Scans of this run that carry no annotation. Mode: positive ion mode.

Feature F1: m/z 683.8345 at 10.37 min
[87.043] 45
[99.080] 46
[117.091] 42
[389.252] 80
[438.288] 58
[447.292] 59
[467.311] 42
[495.268] 42
[496.333] 43
[505.333] 65
[563.381] 45
[621.422] 59
[679.461] 100
[680.469] 42

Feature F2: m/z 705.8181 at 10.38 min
[87.045] 7
[117.091] 6
[365.138] 100
[366.142] 23
[686.803] 39
[687.135] 39
[687.466] 17
[702.164] 5
[702.508] 10
[703.516] 4
[703.562] 6
[703.821] 8
[704.156] 10
[705.813] 76

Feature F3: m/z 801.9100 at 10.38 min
[81.032] 63
[99.080] 39
[258.163] 61
[438.287] 44
[525.356] 75
[554.881] 46
[583.905] 58
[612.429] 53
[679.461] 61
[795.551] 41
[799.232] 45
[799.546] 59
[799.613] 96
[801.908] 100

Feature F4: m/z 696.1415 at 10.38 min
[87.042] 38
[117.089] 40
[175.134] 16
[337.106] 25
[385.237] 22
[408.267] 20
[481.816] 19
[609.524] 16
[689.141] 17
[692.466] 64
[693.564] 97
[694.489] 23
[694.570] 58
[696.135] 100

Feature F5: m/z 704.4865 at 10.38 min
[87.043] 7
[117.089] 8
[365.136] 100
[366.133] 9
[408.249] 8
[686.809] 13
[687.137] 16
[687.468] 8
[701.422] 9
[701.540] 14
[702.405] 7
[702.517] 8
[702.551] 10
[704.485] 19

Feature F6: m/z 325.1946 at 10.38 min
[82.943] 5
[90.977] 13
[158.963] 15
[188.027] 3
[194.867] 4
[205.083] 4
[261.897] 3
[262.217] 6
[263.879] 5
[284.912] 3
[323.145] 4
[323.185] 7
[323.214] 4
[325.199] 100

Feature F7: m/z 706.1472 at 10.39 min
[87.043] 5
[186.123] 6
[365.134] 60
[366.139] 20
[563.381] 5
[686.804] 29
[687.135] 27
[687.472] 10
[687.809] 9
[703.523] 6
[703.822] 12
[704.151] 10
[704.484] 16
[706.145] 100

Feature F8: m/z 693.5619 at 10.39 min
[117.095] 24
[175.129] 17
[186.125] 14
[215.146] 13
[233.171] 14
[258.165] 15
[313.210] 14
[385.236] 14
[621.408] 12
[689.374] 12
[690.524] 12
[691.459] 97
[691.794] 13
[693.567] 100

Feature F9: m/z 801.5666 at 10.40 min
[81.033] 100
[117.093] 65
[267.173] 33
[389.254] 45
[438.287] 41
[447.289] 30
[467.308] 60
[563.406] 37
[583.925] 36
[759.522] 37
[787.872] 36
[795.555] 36
[799.514] 50
[799.634] 41

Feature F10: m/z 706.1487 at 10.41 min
[99.083] 4
[117.090] 5
[325.221] 5
[365.136] 77
[366.142] 20
[686.805] 18
[687.139] 16
[687.472] 14
[687.808] 11
[703.530] 8
[703.823] 6
[704.158] 14
[704.482] 18
[706.146] 100

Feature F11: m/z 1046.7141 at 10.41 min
[87.047] 6
[383.272] 7
[621.414] 5
[765.515] 5
[969.661] 7
[1018.698] 9
[1019.156] 5
[1019.716] 7
[1024.203] 8
[1042.253] 6
[1044.233] 15
[1044.698] 13
[1044.761] 16
[1046.715] 100

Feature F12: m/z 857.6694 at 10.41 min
[157.125] 15
[325.218] 10
[342.226] 10
[467.313] 14
[495.312] 8
[554.375] 11
[584.400] 10
[802.879] 13
[803.230] 15
[853.587] 9
[854.278] 9
[855.622] 9
[855.672] 9
[857.669] 100

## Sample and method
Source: Homo sapiens
Instrument: maXis
Material: feces
Title: Danone fermentation study
